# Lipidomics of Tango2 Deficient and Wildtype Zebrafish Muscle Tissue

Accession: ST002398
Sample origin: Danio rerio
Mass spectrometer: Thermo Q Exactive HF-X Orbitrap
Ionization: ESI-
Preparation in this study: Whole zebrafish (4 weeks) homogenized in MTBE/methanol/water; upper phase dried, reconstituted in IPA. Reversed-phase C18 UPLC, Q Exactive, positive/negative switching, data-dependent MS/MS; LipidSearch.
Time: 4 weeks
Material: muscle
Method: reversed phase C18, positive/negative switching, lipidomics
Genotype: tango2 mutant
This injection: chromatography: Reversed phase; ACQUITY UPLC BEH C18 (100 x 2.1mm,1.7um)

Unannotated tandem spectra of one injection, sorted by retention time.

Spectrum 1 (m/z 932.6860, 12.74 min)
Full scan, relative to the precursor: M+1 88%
932.6936  100; 96.9595  84;
301.7042  57; 238.1989  24;
180.0338  24; 116.9278  23;
194.1561  23; 151.9529  22

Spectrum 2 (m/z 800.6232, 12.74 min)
78.9581  100; 168.0427  66;
169.0462  6

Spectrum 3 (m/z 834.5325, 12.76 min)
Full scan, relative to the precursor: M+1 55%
283.2651  100; 152.9954  55;
78.9580  32; 419.2583  14;
60.9462  9; 327.2337  7;
96.9689  7; 376.8132  5;
281.2491  5; 593.2751  5;
169.8246  5; 401.7051  5;
242.1277  4; 199.0008  4;
196.1530  4; 198.2372  4

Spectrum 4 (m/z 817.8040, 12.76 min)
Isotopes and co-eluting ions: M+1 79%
759.7597  100; 799.7924  39;
817.8019  33; 60.9404  26;
73.0284  23; 78.9580  21;
255.2331  19; 152.9950  18;
60.9436  17; 124.0407  16;
701.8145  16; 753.8061  14;
57.0332  14; 406.2495  13;
281.2466  13; 122.0627  13;
247.1233  11; 257.7749  11

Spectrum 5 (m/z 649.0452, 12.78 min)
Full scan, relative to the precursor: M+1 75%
649.0460  100; 435.0248  20;
60.9449  4; 391.3770  3;
213.0146  3; 367.0167  3;
580.0539  3; 387.0236  2;
629.0365  2; 521.0250  2;
347.0130  2; 434.0268  2;
392.3844  2; 134.8278  1;
238.2260  1; 77.8916  1

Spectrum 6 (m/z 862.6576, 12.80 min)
60.9456  100; 213.0147  80;
701.7451  69; 301.7067  58;
603.7001  40; 347.0130  37;
522.9981  35; 305.1973  34;
155.0484  32; 70.9481  29

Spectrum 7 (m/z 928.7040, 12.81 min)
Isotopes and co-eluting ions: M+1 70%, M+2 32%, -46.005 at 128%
281.2491  100; 379.3607  24;
267.2342  23; 112.9851  14;
702.4249  10; 393.3753  8;
295.2638  7; 78.9581  7;
279.9380  7; 119.9624  7

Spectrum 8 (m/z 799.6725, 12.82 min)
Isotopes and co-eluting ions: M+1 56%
78.9581  100; 168.0426  71;
799.6687  42; 60.9462  4

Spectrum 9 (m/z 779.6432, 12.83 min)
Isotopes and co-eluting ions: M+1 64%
111.0807  100; 283.2651  50;
301.7044  24; 60.9439  17;
702.3696  16; 155.8402  12;
83.0491  12; 594.0142  10;
391.1894  9; 82.8745  8;
175.1470  8

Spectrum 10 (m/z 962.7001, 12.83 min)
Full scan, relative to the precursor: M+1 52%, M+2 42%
962.7018  100; 96.9591  76;
702.2298  10; 249.1708  7;
70.9270  7; 79.9563  6;
118.1098  6

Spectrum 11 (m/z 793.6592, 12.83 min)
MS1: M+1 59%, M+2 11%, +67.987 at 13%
125.0964  100; 283.2650  49;
187.0976  14; 97.0649  13;
527.3967  10; 261.1345  9;
169.0864  7; 243.1243  6;
60.9426  4; 123.0805  4

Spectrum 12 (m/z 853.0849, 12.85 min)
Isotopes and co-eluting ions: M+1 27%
853.0868  100; 60.9463  39;
279.2352  32; 213.0148  22;
836.9665  16; 78.9577  14;
306.7638  14; 281.2503  14;
152.9959  13

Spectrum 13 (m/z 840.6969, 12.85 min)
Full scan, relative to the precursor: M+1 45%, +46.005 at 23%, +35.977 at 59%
59.0129  100; 89.0235  93;
78.9580  73; 101.0233  45;
71.0129  37; 168.0429  31;
113.0234  30; 119.0338  27;
840.6971  22; 60.9445  18;
660.6265  13; 701.5605  12;
283.2654  11; 218.2448  9;
411.0139  8

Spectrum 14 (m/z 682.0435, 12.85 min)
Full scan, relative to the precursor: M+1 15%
453.0336  100; 682.0457  52;
213.0142  37; 143.0110  17;
60.9447  13; 650.0602  10;
229.0093  8; 337.3494  7;
239.0109  5; 383.3510  5;
405.0391  4; 451.8579  4

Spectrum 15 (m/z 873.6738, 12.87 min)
61.9874  100; 78.9581  69;
168.0430  55; 813.6862  43;
89.0235  22; 301.7042  11;
71.0128  10; 60.9448  8;
101.0235  8; 701.3179  7;
453.4137  7; 336.7229  5;
113.0234  4; 315.9719  4;
86.0912  4

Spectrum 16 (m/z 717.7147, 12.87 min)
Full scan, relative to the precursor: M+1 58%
717.7162  100; 60.9462  23;
301.7099  20; 255.2330  17;
701.8733  17; 169.8624  10;
662.1815  10; 110.0077  9;
531.0920  8; 284.9380  8;
82.0837  8

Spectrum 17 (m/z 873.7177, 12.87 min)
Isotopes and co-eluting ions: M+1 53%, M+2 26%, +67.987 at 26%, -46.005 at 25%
61.9874  100; 78.9581  100;
168.0428  85; 813.6836  46;
89.0236  29; 101.0234  13;
71.0129  12; 452.4128  9;
60.9433  8; 301.7050  8;
60.9463  7; 701.4170  6;
453.4197  5; 347.3822  4;
469.0887  4

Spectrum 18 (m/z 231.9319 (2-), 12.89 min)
175.9414  100; 99.9248  95;
115.9198  63; 187.9417  61;
186.9338  53; 116.9277  52;
143.9513  48; 100.9325  38;
129.9359  33; 142.9435  33;
84.9377  27; 144.9231  21;
218.9245  14; 147.9464  13;
157.9308  12; 113.9406  10;
141.9359  9; 127.8692  8;
60.9462  7; 85.9456  6;
159.8590  5; 128.9274  5;
101.9405  4; 159.0426  4

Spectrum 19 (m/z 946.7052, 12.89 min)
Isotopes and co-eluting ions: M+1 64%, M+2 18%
946.7031  100; 96.9592  76;
701.8274  6; 241.0050  5;
264.8858  4; 79.9563  3

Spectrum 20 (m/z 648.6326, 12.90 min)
390.3741  100; 435.0252  85;
648.6317  65; 600.6105  24;
392.3916  21; 347.3338  20;
616.6047  20; 365.3450  17;
434.0277  15; 239.2376  14;
60.9431  14; 237.2227  14;
213.0130  14; 406.3730  11;
580.0464  10; 60.9400  9;
349.3489  8; 387.0272  8;
123.0801  7

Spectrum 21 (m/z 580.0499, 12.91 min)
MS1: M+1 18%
580.0502  100; 367.0355  7;
60.9461  2; 559.0373  2;
560.0422  2; 491.0482  1;
291.2263  1; 347.0326  1;
439.8605  1; 77.9267  1;
248.9849  1

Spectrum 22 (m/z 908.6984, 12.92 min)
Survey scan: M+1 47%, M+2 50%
89.0237  100; 702.3463  45;
101.0235  39; 393.8782  32;
452.4045  30; 132.9097  29;
413.7007  28; 446.4214  28;
95.0151  26; 168.1112  26

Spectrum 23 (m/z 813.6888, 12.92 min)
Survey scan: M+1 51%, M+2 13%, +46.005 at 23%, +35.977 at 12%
78.9581  100; 168.0427  68;
813.6860  31

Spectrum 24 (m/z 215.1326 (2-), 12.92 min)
182.8595  100; 125.8725  98;
194.9875  64; 166.9925  43;
219.0540  28; 128.9953  24;
157.8627  24; 215.1293  22;
159.0419  16; 195.0065  15;
60.5913  13; 116.9952  11;
197.1179  10; 153.1277  10;
171.1032  8; 175.0007  8;
126.8809  7; 53.9524  7;
186.8975  6; 53.9677  6;
57.4465  6; 57.8080  6;
71.2972  6; 184.8751  6;
57.2743  5; 64.1344  5;
111.0724  5

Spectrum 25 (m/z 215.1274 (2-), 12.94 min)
182.8592  100; 194.9879  85;
125.8724  66; 166.9926  42;
215.1289  32; 157.8626  23;
195.0067  19; 128.9944  17;
159.0431  14; 60.9433  12;
60.9464  11; 197.1171  11;
164.9947  10; 153.1283  9;
116.9952  9; 237.4223  8;
51.6533  8; 75.3003  8;
167.0077  7; 55.1293  7;
126.4630  7; 123.4355  7;
69.7994  6

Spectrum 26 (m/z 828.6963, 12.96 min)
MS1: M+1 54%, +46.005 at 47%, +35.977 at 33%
59.0128  100; 89.0234  94;
101.0236  50; 71.0129  47;
119.0344  24; 113.0235  18;
648.6292  14; 337.3480  12;
281.2495  12; 60.9457  10;
301.7056  9; 701.5429  8;
282.2812  7; 179.0553  6;
778.4891  5; 193.7725  5;
357.4068  4; 594.7980  4

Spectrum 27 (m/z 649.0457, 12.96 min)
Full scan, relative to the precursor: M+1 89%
649.0461  100; 435.0237  20;
390.3766  7; 629.0401  5;
301.7031  3; 347.0101  2;
60.9398  2; 239.2392  2;
60.9431  2; 213.0142  2;
367.0187  2; 387.0250  2;
391.3811  2; 580.0509  2;
347.3336  1; 600.6083  1;
337.3458  1; 406.3723  1;
575.9572  1; 416.2083  1;
68.0956  1

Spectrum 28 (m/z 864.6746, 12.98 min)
213.0146  100; 60.9439  83;
701.8154  67; 202.1145  45;
172.9001  44; 60.9470  44;
204.9133  44; 380.0903  42

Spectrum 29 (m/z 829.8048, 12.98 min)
215.0029  100; 59.0128  92;
89.0234  78; 829.8088  65;
71.0127  40; 101.0234  37;
119.0341  25; 113.0236  19;
60.9487  18; 281.2511  16;
649.6352  11; 355.1492  7;
90.0272  7; 86.9001  7;
78.9578  6; 390.3258  6;
133.0036  6; 85.0283  5

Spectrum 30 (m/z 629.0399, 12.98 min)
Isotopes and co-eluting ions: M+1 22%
629.0393  100; 60.9453  4;
609.0319  2; 189.9908  2;
409.0235  1
